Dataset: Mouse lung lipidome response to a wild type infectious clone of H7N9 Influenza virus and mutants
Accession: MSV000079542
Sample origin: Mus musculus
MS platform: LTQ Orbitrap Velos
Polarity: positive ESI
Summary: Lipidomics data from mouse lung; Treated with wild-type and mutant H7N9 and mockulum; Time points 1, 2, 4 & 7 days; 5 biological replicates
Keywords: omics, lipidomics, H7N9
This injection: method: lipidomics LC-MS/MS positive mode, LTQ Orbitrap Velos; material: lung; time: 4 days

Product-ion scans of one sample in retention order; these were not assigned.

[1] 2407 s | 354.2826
103.0666	100
175.0516	75
266.9690	5
309.1852	4
336.2852	10
337.2175	34

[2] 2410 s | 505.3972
283.0319	9
365.1835	6
401.3268	10
407.2575	6
417.0948	6
442.3127	10
445.2710	9
459.5336	14
460.3640	100
461.1104	9
475.0231	6
482.1776	8
487.5130	27
488.4242	7

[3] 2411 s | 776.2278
183.9707	22
281.0016	24
297.1282	10
355.0718	20
371.0506	33
429.1017	34
445.1448	29
503.1441	48
519.1066	16
591.6375	16
635.6014	10
741.2083	100
757.5898	13
758.5885	30

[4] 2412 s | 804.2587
184.0879	37
281.0374	41
297.0886	24
355.0826	54
371.0557	57
429.1224	52
445.0952	57
503.1042	100
609.6749	29
619.5989	55
741.1409	53
745.6393	29
761.5027	23
786.7062	46

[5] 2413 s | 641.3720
194.9738	100
341.3377	8
456.3862	7
469.1693	3
560.6408	6
575.5491	4
577.6938	3
578.5317	4
581.5295	5
583.1769	7
595.5727	5
622.7797	5
623.5825	15
624.4793	5

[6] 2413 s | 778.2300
184.0015	45
361.2487	47
390.2427	7
418.3024	100
431.1613	4
447.2251	5
492.4099	6
505.1140	12
538.3308	8
583.6111	8
637.5486	9
743.1117	25
759.9491	5
760.5941	62

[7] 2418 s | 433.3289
85.0951	28
127.0721	63
141.0604	62
148.9885	26
275.0977	100
289.0810	99
293.1541	29
307.1671	24
318.9619	5
320.9334	38
323.0018	26
345.1151	5
415.3379	17
416.3065	7

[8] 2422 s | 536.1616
147.0649	4
149.0440	53
167.0544	13
221.0831	12
223.0623	10
225.0415	4
239.0928	5
281.0497	74
299.0602	100
326.9638	6
341.0156	9
344.9742	21
359.0266	14
415.0344	44

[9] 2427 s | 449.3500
85.1089	20
86.1010	9
99.0397	16
100.0765	9
141.0669	64
142.0768	51
143.1123	12
149.0112	7
289.1240	37
290.1420	94
291.1306	100
308.1517	17
309.2155	13
431.3789	9

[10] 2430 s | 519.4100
263.1734	9
281.0313	21
415.0266	8
429.4302	10
443.2494	12
445.3265	13
456.3240	10
459.4048	11
461.3513	17
474.3699	71
475.3238	8
501.4327	100
502.3860	33
503.1319	42

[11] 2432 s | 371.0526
128.9607	12
146.9620	10
194.9703	25
241.1343	13
259.1173	38
269.0424	3
294.9278	9
311.0075	8
325.2330	4
328.9175	100
352.4130	5
353.0857	24
354.4017	4
355.0618	83

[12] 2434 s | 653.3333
353.1753	5
369.1907	8
383.1933	4
391.1127	19
401.2309	3
447.2153	100
597.4025	11
